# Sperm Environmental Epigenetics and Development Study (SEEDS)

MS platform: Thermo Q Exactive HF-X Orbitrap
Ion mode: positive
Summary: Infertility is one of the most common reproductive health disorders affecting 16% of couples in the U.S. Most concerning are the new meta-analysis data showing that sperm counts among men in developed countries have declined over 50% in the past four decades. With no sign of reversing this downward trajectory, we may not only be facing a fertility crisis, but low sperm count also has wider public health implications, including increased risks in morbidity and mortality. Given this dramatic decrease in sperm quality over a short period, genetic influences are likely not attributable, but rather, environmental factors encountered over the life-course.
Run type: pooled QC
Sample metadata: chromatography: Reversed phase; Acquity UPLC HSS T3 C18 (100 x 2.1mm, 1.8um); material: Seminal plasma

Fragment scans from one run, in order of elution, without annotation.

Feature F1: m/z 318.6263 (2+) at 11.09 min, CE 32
[86.0965]=301 | [184.0733]=789 | [218.8694]=200 | [220.8836]=269 | [227.0586]=513 | [227.1262]=215
[233.5802]=229 | [245.0695]=1000 | [263.0808]=274 | [300.2047]=695 | [301.2136]=295 | [318.6235]=275
[322.9527]=215 | [410.1934]=848

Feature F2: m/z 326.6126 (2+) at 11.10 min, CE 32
[86.0968]=148 | [98.9845]=410 | [123.0411]=129 | [131.0844]=180 | [143.0856]=173 | [171.1185]=170
[184.0744]=1000 | [185.1333]=154 | [227.1306]=265 | [232.0692]=128 | [243.0289]=127 | [261.0420]=482
[309.2196]=254 | [410.1926]=185

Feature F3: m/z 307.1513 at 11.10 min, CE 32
[84.9608]=614 | [96.8792]=611 | [174.9057]=534 | [206.8919]=834 | [220.8775]=829 | [288.9601]=623
[289.1839]=1000 | [290.7907]=627 | [302.7514]=757

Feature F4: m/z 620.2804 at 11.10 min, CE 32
[83.8982]=57 | [86.0963]=220 | [123.9235]=64 | [125.0956]=95 | [203.9440]=60 | [211.0929]=228
[227.1293]=80 | [437.2142]=1000 | [561.2036]=358 | [602.9572]=73 | [620.2856]=513

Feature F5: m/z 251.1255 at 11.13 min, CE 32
[60.0353]=136 | [71.9426]=129 | [80.9470]=165 | [84.9597]=208 | [98.9846]=236 | [161.0116]=284
[170.0132]=143 | [173.0112]=357 | [174.9557]=155 | [188.9704]=589 | [206.9797]=1000 | [218.9787]=429
[236.9888]=686

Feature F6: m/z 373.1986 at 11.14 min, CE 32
[355.1863]=42 | [373.1985]=1000

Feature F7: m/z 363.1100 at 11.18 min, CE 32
[56.9652]=178 | [156.9792]=137 | [174.9901]=945 | [203.0749]=154 | [221.0853]=562 | [239.0962]=470
[247.1017]=310 | [265.1113]=1000 | [283.1230]=448 | [301.1484]=156 | [319.1580]=404 | [337.1713]=164
[345.1399]=533 | [349.1637]=140

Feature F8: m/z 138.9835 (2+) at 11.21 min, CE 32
[54.2239]=897 | [56.6614]=1000 | [90.3267]=904

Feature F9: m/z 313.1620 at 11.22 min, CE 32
[91.0544]=19 | [149.0223]=10 | [185.1148]=10 | [281.0522]=11 | [295.1675]=11 | [299.0620]=47
[313.1621]=1000

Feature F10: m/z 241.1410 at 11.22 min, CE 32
[55.9348]=39 | [84.9594]=74 | [105.0338]=79 | [183.9120]=370 | [196.9183]=30 | [201.9241]=103
[203.9406]=46 | [208.9856]=31 | [209.1150]=1000 | [227.0251]=92 | [227.9364]=117 | [229.0043]=87
[229.9190]=33 | [241.1419]=962

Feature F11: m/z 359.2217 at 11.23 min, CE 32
[81.0704]=138 | [93.0700]=145 | [105.0695]=137 | [117.0705]=152 | [133.0645]=172 | [135.0801]=140
[145.0647]=155 | [159.1167]=195 | [169.1012]=144 | [201.1271]=155 | [217.1211]=125 | [323.2000]=454
[341.2117]=1000 | [359.2188]=927

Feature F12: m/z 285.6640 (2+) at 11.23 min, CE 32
[69.0700]=343 | [81.0702]=312 | [84.9597]=678 | [85.0282]=1000 | [95.0861]=368 | [116.0163]=510
[119.0863]=277 | [144.0118]=371 | [147.5883]=333 | [161.6043]=292 | [162.0220]=567 | [162.1133]=555
[168.6121]=330 | [392.2777]=635

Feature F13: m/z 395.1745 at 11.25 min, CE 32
[55.9346]=67 | [72.9373]=101 | [166.9787]=65 | [178.9787]=57 | [293.1168]=222 | [301.1209]=61
[303.1068]=97 | [331.1768]=94 | [343.0976]=58 | [345.1148]=733 | [349.1850]=115 | [363.1247]=1000
[377.1353]=79 | [381.1344]=278

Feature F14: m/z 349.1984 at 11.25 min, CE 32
[331.1877]=33 | [349.1984]=1000

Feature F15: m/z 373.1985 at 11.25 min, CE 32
[355.1862]=57 | [373.1982]=1000

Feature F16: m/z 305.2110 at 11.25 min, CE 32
[67.0544]=160 | [117.0700]=146 | [119.0854]=150 | [129.0702]=144 | [131.0855]=222 | [143.0856]=192
[145.1016]=149 | [157.1014]=204 | [171.1166]=322 | [185.1331]=186 | [227.1800]=451 | [245.1913]=205
[255.1742]=272 | [273.1848]=1000

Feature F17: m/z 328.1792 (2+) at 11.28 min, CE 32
[60.0807]=92 | [67.0541]=71 | [81.0698]=71 | [85.0285]=1000 | [109.1014]=58 | [121.1018]=53
[237.1840]=65 | [269.1763]=197 | [273.1856]=51 | [277.1482]=65 | [328.1755]=98 | [347.1521]=348
[365.1635]=571 | [366.1687]=78

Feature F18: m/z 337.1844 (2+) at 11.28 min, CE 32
[83.0856]=111 | [107.0858]=70 | [145.1014]=69 | [202.8738]=82 | [218.8693]=162 | [220.8854]=63
[287.1335]=180 | [301.2166]=173 | [305.1421]=1000 | [308.8979]=58 | [319.2291]=83 | [322.9135]=104
[323.1532]=843 | [341.1636]=63

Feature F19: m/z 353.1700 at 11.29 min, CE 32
[55.9352]=39 | [56.9431]=39 | [70.9584]=42 | [72.9374]=110 | [184.9902]=138 | [283.1315]=114
[299.1980]=39 | [303.1056]=252 | [317.2091]=60 | [321.1145]=1000 | [321.1995]=48 | [335.1508]=141
[335.2115]=384 | [339.1257]=355

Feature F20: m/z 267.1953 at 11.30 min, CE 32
[67.0543]=254 | [81.0698]=303 | [95.0858]=207 | [107.0856]=253 | [119.0856]=551 | [121.1014]=374
[133.1013]=815 | [135.1165]=286 | [147.1171]=385 | [161.1324]=205 | [203.1797]=969 | [213.1644]=287
[231.1747]=731 | [249.1851]=1000

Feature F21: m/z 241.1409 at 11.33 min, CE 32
[84.9601]=167 | [99.0800]=96 | [105.0338]=261 | [182.9420]=158 | [183.9121]=1000 | [201.9237]=305
[208.9854]=107 | [209.0609]=264 | [209.1156]=642 | [226.9544]=87 | [227.0261]=156 | [227.9388]=301
[229.0031]=278 | [229.9166]=93

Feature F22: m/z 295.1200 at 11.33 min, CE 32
[84.9595]=341 | [140.9846]=288 | [171.0318]=322 | [174.9905]=459 | [190.8726]=600 | [207.0689]=396
[208.8825]=1000 | [209.0828]=492 | [218.8676]=286 | [236.8796]=780 | [248.9057]=412 | [250.8943]=809
[254.8882]=409 | [268.9031]=540

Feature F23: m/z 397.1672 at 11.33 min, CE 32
[91.0541]=52 | [213.0363]=62 | [215.0619]=54 | [218.1488]=49 | [303.1046]=136 | [321.1179]=88
[329.1321]=180 | [347.1404]=611 | [351.2027]=107 | [365.1623]=1000 | [379.1734]=86 | [383.1728]=553

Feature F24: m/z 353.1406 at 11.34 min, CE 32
[183.1128]=182 | [184.9915]=172 | [283.1324]=418 | [299.1990]=264 | [303.1025]=312 | [317.2065]=313
[320.8990]=179 | [321.1140]=1000 | [335.2182]=322 | [339.1286]=467

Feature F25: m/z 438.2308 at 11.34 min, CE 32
[53.9268]=205 | [72.9313]=261 | [80.9482]=280 | [83.9737]=234 | [148.0437]=1000 | [197.1314]=299
[299.1993]=507 | [300.3574]=221 | [338.2382]=291 | [420.2149]=307

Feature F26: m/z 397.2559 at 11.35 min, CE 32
[56.9650]=146 | [223.1009]=80 | [259.1386]=77 | [275.1321]=62 | [277.1494]=169 | [285.1597]=74
[293.1296]=50 | [303.1212]=540 | [311.1301]=88 | [321.1353]=424 | [329.1409]=229 | [347.1531]=282
[365.1632]=741 | [383.1740]=1000

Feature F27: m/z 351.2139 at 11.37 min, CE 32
[72.9372]=27 | [128.9635]=25 | [170.9750]=33 | [178.9798]=13 | [202.8736]=14 | [218.8700]=18
[297.1860]=19 | [304.9445]=13 | [315.1905]=29 | [319.0984]=31 | [322.9518]=14 | [333.1979]=158
[337.1139]=13 | [351.2092]=1000

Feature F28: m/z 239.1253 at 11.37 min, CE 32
[225.0425]=1000

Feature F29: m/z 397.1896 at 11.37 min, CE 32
[56.9651]=126 | [205.0894]=59 | [223.1000]=72 | [259.1378]=115 | [275.1324]=66 | [277.1480]=132
[285.1615]=92 | [303.1229]=636 | [311.1309]=87 | [321.1359]=396 | [329.1419]=232 | [347.1525]=239
[365.1635]=631 | [383.1741]=1000

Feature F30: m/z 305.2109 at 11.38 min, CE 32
[129.0701]=145 | [131.0858]=105 | [143.0856]=152 | [147.0804]=107 | [157.1011]=118 | [161.0958]=109
[189.0913]=94 | [207.1010]=97 | [213.1636]=161 | [220.8838]=81 | [227.1800]=140 | [245.1924]=134
[273.1847]=246 | [305.2146]=1000

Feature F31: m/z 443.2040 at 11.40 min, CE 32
[303.1237]=34 | [316.1241]=36 | [321.1368]=29 | [327.1518]=19 | [365.1616]=61 | [383.1777]=87
[397.1926]=20 | [407.2145]=56 | [425.2216]=575 | [443.2092]=1000

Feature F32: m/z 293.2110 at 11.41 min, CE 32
[67.0546]=384 | [81.0702]=295 | [95.0855]=425 | [109.1012]=542 | [119.0854]=203 | [133.1016]=217
[145.1013]=202 | [149.0957]=235 | [159.1172]=186 | [163.1122]=205 | [220.8832]=194 | [248.8996]=179
[257.1878]=252 | [275.1999]=1000

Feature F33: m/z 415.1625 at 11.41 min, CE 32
[174.9903]=395 | [195.0056]=282 | [208.7802]=284 | [258.7864]=294 | [317.1053]=370 | [321.1365]=919
[339.1471]=361 | [365.1536]=339 | [383.1700]=731 | [397.1742]=1000

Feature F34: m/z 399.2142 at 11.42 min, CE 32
[84.0814]=9 | [138.0146]=9 | [299.1993]=20 | [305.1453]=55 | [323.1497]=34 | [331.1580]=15
[332.0794]=8 | [367.1774]=58 | [381.1982]=13 | [385.1868]=39 | [399.2145]=1000

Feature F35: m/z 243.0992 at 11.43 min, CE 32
[84.9598]=130 | [104.1069]=130 | [183.1161]=114 | [183.9116]=188 | [184.9116]=246 | [196.9206]=222
[202.8755]=158 | [202.9204]=117 | [210.9378]=126 | [211.0645]=226 | [214.9309]=149 | [220.8853]=279
[228.9233]=147 | [229.0755]=1000

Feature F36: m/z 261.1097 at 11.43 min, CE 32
[84.9601]=670 | [117.0708]=458 | [131.0863]=932 | [135.0140]=1000 | [145.1015]=609 | [153.0251]=509
[169.9264]=425 | [173.0512]=410 | [201.0468]=750 | [201.1660]=608 | [203.9401]=455 | [214.9628]=794
[218.8713]=396 | [220.8842]=428

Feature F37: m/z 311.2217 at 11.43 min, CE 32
[72.9375]=352 | [95.0848]=293 | [96.9372]=336 | [146.9746]=631 | [159.1260]=287 | [171.1151]=505
[190.8749]=331 | [208.8824]=625 | [218.8680]=535 | [220.8883]=294 | [225.0455]=416 | [275.2001]=545
[284.8849]=491 | [296.9167]=1000

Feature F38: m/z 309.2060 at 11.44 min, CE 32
[72.9372]=374 | [190.8722]=577 | [191.8811]=194 | [206.8698]=334 | [207.8775]=172 | [208.8828]=1000
[209.8890]=171 | [218.8671]=347 | [224.8800]=270 | [236.8789]=306 | [262.8898]=668 | [263.8985]=163
[273.1834]=162 | [291.1973]=258

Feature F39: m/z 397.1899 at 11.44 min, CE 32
[88.9975]=32 | [137.8471]=27 | [155.1366]=33 | [303.1279]=36 | [321.1415]=42 | [365.1615]=67
[383.1687]=96 | [397.1875]=1000

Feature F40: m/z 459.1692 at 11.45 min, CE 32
[56.9652]=84 | [183.0328]=46 | [315.0923]=33 | [327.0900]=33 | [355.1191]=52 | [379.1523]=112
[395.1512]=62 | [397.1691]=416 | [399.1077]=40 | [413.1603]=38 | [415.1799]=139 | [423.1458]=145
[441.1584]=1000 | [459.1642]=635

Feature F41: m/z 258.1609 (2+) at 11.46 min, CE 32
[55.0549]=170 | [60.0812]=180 | [69.0697]=285 | [81.0699]=287 | [85.0284]=1000 | [88.0394]=525
[95.0855]=243 | [144.1023]=199 | [148.5966]=673 | [155.6042]=426 | [162.6123]=370 | [169.6204]=529
[284.1864]=200 | [428.2843]=188

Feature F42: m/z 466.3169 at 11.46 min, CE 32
[198.1856]=1000 | [244.1919]=939 | [448.1744]=278 | [448.3057]=238

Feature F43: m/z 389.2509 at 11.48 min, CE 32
[319.1204]=29 | [353.1386]=17 | [357.1990]=76 | [371.1503]=107 | [389.2465]=1000

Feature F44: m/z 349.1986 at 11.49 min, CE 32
[55.0551]=150 | [162.0242]=152 | [173.8076]=136 | [189.0085]=145 | [203.1064]=219 | [215.1073]=189
[235.1423]=138 | [313.1805]=523 | [331.1873]=1000

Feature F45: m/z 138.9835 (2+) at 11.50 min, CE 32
[87.4376]=755 | [142.0159]=872 | [193.1299]=808 | [216.7472]=1000

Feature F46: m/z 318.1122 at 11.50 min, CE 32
[55.9348]=208 | [69.0707]=113 | [72.9373]=126 | [118.9438]=108 | [128.9641]=227 | [142.9781]=103
[144.9603]=99 | [202.8754]=218 | [218.8708]=207 | [220.8848]=263 | [258.1080]=115 | [286.0845]=1000
[300.2042]=253 | [304.0972]=512

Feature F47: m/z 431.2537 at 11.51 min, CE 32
[80.9469]=64 | [82.1133]=39 | [163.0874]=41 | [215.9574]=43 | [257.7909]=53 | [260.1689]=47
[302.8092]=63 | [399.2044]=93 | [413.1382]=74 | [431.2505]=1000

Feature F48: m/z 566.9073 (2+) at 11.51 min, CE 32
[85.1654]=341 | [184.0722]=460 | [282.6075]=331 | [303.8082]=438 | [307.8012]=379 | [419.8562]=516
[449.8985]=660 | [467.9099]=1000 | [606.8156]=620

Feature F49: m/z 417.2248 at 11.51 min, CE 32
[176.9483]=48 | [273.8086]=51 | [399.1942]=184 | [417.2209]=1000

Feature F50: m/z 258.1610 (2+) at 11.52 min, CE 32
[84.9599]=480 | [85.0284]=246 | [145.9666]=385 | [183.9110]=353 | [200.0133]=520 | [211.9635]=308
[212.9469]=512 | [218.8688]=344 | [227.4539]=749 | [229.9293]=418 | [230.9559]=313 | [243.9359]=1000
[244.0525]=429

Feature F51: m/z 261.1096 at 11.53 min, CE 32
[84.9596]=717 | [117.0697]=446 | [131.0868]=427 | [133.0182]=402 | [135.0145]=1000 | [153.0227]=764
[169.9268]=449 | [201.0454]=843 | [201.1660]=629 | [204.9385]=454 | [214.9617]=566 | [220.8767]=465
[232.8814]=487 | [247.0529]=621

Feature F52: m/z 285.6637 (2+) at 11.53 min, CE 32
[84.9598]=964 | [99.0432]=326 | [130.0860]=636 | [162.1122]=683 | [234.1458]=463 | [238.8708]=473
[240.8675]=453 | [254.0679]=423 | [256.8811]=466 | [257.1055]=501 | [257.8779]=348 | [271.1249]=380
[271.8859]=520 | [272.0801]=1000

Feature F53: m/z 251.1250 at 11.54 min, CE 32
[80.9346]=118 | [80.9477]=290 | [84.9599]=247 | [98.9854]=182 | [99.0801]=197 | [161.0112]=355
[173.0119]=478 | [188.9705]=594 | [205.0087]=176 | [206.9811]=1000 | [218.9808]=480 | [219.0567]=171
[221.0019]=153 | [236.9895]=727

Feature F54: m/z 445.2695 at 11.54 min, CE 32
[80.9484]=46 | [100.9446]=55 | [262.1309]=53 | [272.2497]=52 | [281.1911]=65 | [299.1994]=61
[302.1779]=59 | [308.0852]=44 | [316.2251]=69 | [318.1915]=79 | [427.2232]=55 | [445.2734]=1000

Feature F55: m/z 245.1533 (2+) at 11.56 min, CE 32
[84.9599]=268 | [85.0285]=539 | [86.9904]=346 | [105.0008]=295 | [183.9125]=1000 | [199.9440]=396
[201.9223]=286 | [213.9596]=292 | [217.9535]=542 | [218.8679]=351 | [231.0420]=251 | [231.9706]=213
[312.2157]=226 | [368.2816]=564

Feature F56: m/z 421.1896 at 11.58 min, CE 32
[165.0228]=52 | [183.0332]=74 | [211.0272]=41 | [221.0473]=50 | [239.0575]=66 | [245.0862]=65
[265.0734]=84 | [283.0821]=64 | [301.1476]=151 | [319.1600]=48 | [353.1423]=83 | [371.1529]=491
[389.1633]=1000 | [407.1734]=152

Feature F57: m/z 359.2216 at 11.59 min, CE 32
[81.0698]=147 | [93.0702]=129 | [95.0859]=148 | [99.0797]=121 | [119.0849]=123 | [135.0801]=129
[145.0643]=114 | [185.0965]=134 | [201.1253]=144 | [265.1597]=130 | [305.1896]=124 | [313.2070]=206
[323.2009]=395 | [341.2123]=1000

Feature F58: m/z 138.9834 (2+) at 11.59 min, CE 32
[113.9567]=1000 | [122.6795]=848 | [186.1339]=780 | [213.1192]=825

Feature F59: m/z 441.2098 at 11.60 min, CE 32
[54.9941]=6 | [211.0961]=7 | [255.2121]=6 | [409.1420]=7 | [423.2002]=8 | [427.1306]=13
[441.2094]=1000

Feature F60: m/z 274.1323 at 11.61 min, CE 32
[84.9598]=658 | [182.9418]=62 | [183.9123]=73 | [203.8774]=33 | [219.8720]=44 | [220.8823]=41
[221.8827]=61 | [227.9764]=57 | [242.1068]=446 | [245.9855]=38 | [260.0534]=32 | [260.1171]=1000
[274.1344]=67

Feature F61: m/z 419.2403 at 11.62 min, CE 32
[83.0855]=62 | [175.0946]=49 | [185.1321]=53 | [213.1127]=65 | [227.1275]=96 | [387.1221]=86
[387.2182]=150 | [401.2237]=179 | [419.2441]=1000

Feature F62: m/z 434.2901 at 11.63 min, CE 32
[96.9554]=77 | [162.1290]=100 | [262.2155]=82 | [334.1982]=168 | [434.2872]=1000

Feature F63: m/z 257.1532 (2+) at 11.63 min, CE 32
[55.0547]=185 | [60.0810]=225 | [67.0544]=182 | [69.0700]=244 | [81.0702]=356 | [85.0284]=1000
[88.0394]=448 | [95.0859]=294 | [147.5888]=500 | [154.5963]=427 | [161.6044]=362 | [162.1124]=849
[168.6123]=425 | [426.2607]=208

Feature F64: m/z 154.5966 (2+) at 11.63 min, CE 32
[85.0287]=82 | [89.9065]=127 | [90.9034]=447 | [95.0086]=175 | [106.9436]=118 | [108.9595]=151
[113.0191]=1000 | [119.0858]=59 | [121.9327]=80 | [122.9296]=500 | [123.0035]=236 | [127.0343]=58
[140.9404]=253 | [141.0138]=524

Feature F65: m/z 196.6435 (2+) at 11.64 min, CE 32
[55.9349]=70 | [71.9292]=107 | [72.9372]=120 | [89.9400]=205 | [105.9349]=735 | [117.9346]=324
[118.9428]=75 | [119.9503]=71 | [131.9497]=324 | [132.9579]=96 | [149.9612]=1000 | [150.9637]=73
[163.9771]=159 | [167.9711]=81

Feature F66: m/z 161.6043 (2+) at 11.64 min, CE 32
[56.9651]=153 | [84.9598]=1000 | [96.9378]=468 | [100.1123]=156 | [103.9393]=402 | [114.9480]=206
[115.0157]=265 | [119.0854]=122 | [121.9503]=131 | [127.0349]=138 | [129.0304]=342 | [132.9579]=199
[133.0171]=213 | [146.9735]=331

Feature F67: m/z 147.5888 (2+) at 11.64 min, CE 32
[60.0811]=148 | [85.0284]=203 | [91.0543]=189 | [102.0911]=179 | [103.0389]=177 | [103.0541]=95
[105.0701]=1000 | [109.0638]=97 | [116.9636]=93 | [119.0855]=274 | [132.9591]=120 | [133.0655]=329
[144.1013]=155 | [162.1125]=380

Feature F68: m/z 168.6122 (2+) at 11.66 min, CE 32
[75.9353]=118 | [76.9330]=157 | [77.9410]=73 | [90.9485]=291 | [91.9667]=83 | [93.9356]=281
[94.9435]=85 | [102.9478]=109 | [106.9435]=862 | [108.9593]=1000 | [122.9386]=105 | [134.9385]=99
[136.9542]=171 | [154.9648]=134

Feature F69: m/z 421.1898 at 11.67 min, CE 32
[165.0228]=38 | [183.0337]=52 | [199.0281]=34 | [239.0602]=48 | [245.0847]=47 | [263.0964]=34
[265.0722]=72 | [283.0864]=47 | [301.1489]=83 | [339.1920]=74 | [353.1415]=47 | [371.1523]=324
[389.1634]=1000 | [407.1722]=171

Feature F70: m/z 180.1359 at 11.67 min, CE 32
[69.9341]=33 | [70.9420]=37 | [84.9597]=1000 | [88.9527]=80 | [100.9525]=77 | [102.9695]=152
[116.9859]=143 | [134.9956]=83 | [145.9664]=48 | [149.0237]=39 | [163.0391]=32

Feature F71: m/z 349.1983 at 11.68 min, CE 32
[78.9771]=374 | [81.0696]=485 | [235.0928]=468 | [251.1959]=431 | [269.2111]=515 | [303.1507]=461
[331.1947]=1000 | [335.0984]=941

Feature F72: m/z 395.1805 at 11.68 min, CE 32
[62.9821]=34 | [77.9688]=34 | [172.0466]=78 | [279.0970]=48 | [302.7845]=38 | [337.1759]=75
[355.1879]=77 | [359.1620]=148 | [377.1692]=1000 | [395.1777]=911

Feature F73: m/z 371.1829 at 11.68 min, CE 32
[80.9486]=17 | [183.0307]=15 | [202.8741]=14 | [226.9331]=18 | [245.0869]=14 | [283.1338]=15
[301.1469]=35 | [302.7906]=16 | [304.9424]=15 | [310.9349]=18 | [319.1652]=15 | [322.9482]=23
[353.1689]=57 | [371.1798]=1000

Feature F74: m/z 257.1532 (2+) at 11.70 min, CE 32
[69.0702]=125 | [84.9596]=338 | [95.0861]=122 | [145.0651]=124 | [162.1144]=134 | [180.8911]=127
[210.9484]=160 | [216.9138]=128 | [224.9174]=244 | [227.4525]=251 | [236.4604]=128 | [242.9299]=1000
[243.0936]=152 | [260.9388]=164

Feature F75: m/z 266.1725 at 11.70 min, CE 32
[266.1727]=1000

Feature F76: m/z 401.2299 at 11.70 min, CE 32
[383.2182]=22 | [401.2298]=1000

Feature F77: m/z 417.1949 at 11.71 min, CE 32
[193.0528]=18 | [207.0691]=21 | [211.0631]=28 | [213.0831]=12 | [225.0817]=40 | [275.0968]=109
[293.1062]=106 | [301.1150]=14 | [307.1198]=10 | [319.1203]=16 | [355.1544]=19 | [381.1721]=56
[399.1855]=316 | [417.1960]=1000

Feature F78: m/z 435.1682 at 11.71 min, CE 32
[80.9485]=311 | [142.1365]=263 | [199.0259]=404 | [345.1032]=372 | [347.1594]=376 | [389.1678]=583
[389.2799]=302 | [415.1381]=393 | [417.1602]=1000

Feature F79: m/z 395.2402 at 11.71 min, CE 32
[209.1147]=49 | [239.1248]=161 | [302.7919]=42 | [366.8745]=35 | [377.1636]=216 | [395.2359]=1000

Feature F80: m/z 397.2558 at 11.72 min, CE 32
[84.0813]=11 | [91.0549]=12 | [130.0853]=13 | [219.1016]=12 | [323.2192]=28 | [379.1931]=11
[397.2610]=1000

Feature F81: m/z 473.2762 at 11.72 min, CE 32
[59.9527]=152 | [80.9482]=160 | [113.9581]=154 | [137.0463]=1000 | [301.2222]=164 | [392.0486]=162

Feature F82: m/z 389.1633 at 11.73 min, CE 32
[57.9674]=36 | [183.0315]=65 | [211.0274]=47 | [221.0462]=51 | [233.1341]=48 | [265.0748]=49
[301.1470]=100 | [319.1251]=86 | [327.1890]=124 | [353.1409]=67 | [357.2017]=314 | [371.1500]=396
[375.1859]=81 | [389.1680]=1000

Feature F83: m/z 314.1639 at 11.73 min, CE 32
[264.1257]=61 | [282.1374]=689 | [300.0670]=78 | [300.1474]=1000 | [314.1681]=93

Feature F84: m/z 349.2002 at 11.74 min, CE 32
[81.0700]=733 | [99.0800]=354 | [109.0645]=116 | [127.0756]=1000 | [187.1122]=175 | [205.1236]=353
[313.1791]=301 | [313.9597]=120 | [321.8195]=117 | [331.1905]=743

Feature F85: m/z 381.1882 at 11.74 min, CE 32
[100.1123]=149 | [169.1031]=37 | [173.0959]=33 | [211.1136]=45 | [215.1434]=69 | [250.1137]=49
[263.1782]=56 | [281.1906]=106 | [299.2030]=130 | [305.1927]=35 | [337.1968]=36 | [349.2026]=60
[363.1609]=53 | [381.1874]=1000

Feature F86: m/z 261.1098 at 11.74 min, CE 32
[84.9598]=480 | [115.0067]=218 | [133.0171]=322 | [135.0137]=1000 | [153.0243]=586 | [169.9256]=514
[201.0443]=466 | [203.1066]=355 | [204.9357]=339 | [214.9617]=392 | [218.8693]=204 | [220.8778]=266
[232.9700]=342 | [247.0541]=284

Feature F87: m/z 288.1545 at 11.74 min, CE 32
[69.8989]=72 | [84.9596]=149 | [99.0442]=103 | [106.0858]=84 | [199.0955]=89 | [199.1689]=130
[221.8830]=85 | [227.8894]=72 | [288.1535]=1000

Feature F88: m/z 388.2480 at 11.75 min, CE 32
[80.9476]=37 | [119.0702]=30 | [119.9559]=28 | [189.1528]=39 | [232.1333]=52 | [233.1406]=77
[244.2047]=75 | [246.1510]=64 | [279.0963]=39 | [289.2028]=75 | [356.1920]=181 | [374.1755]=53
[388.2493]=1000

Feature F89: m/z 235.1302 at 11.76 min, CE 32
[80.9478]=50 | [84.9596]=127 | [140.8955]=77 | [163.0275]=67 | [173.0490]=49 | [174.9944]=43
[188.9674]=99 | [189.0437]=131 | [189.1271]=61 | [203.0508]=72 | [206.9297]=80 | [207.0561]=106
[220.9052]=87 | [235.1293]=1000

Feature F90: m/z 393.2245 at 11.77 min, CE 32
[84.9600]=19 | [267.7178]=17 | [375.2138]=27 | [393.2215]=1000

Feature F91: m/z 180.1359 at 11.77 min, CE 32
[57.0337]=59 | [70.9421]=35 | [84.9597]=1000 | [87.9443]=33 | [88.9523]=76 | [100.9520]=65
[102.9695]=129 | [116.9859]=130 | [120.9798]=34 | [134.9958]=69 | [145.9665]=57 | [149.0249]=44
[152.0786]=40
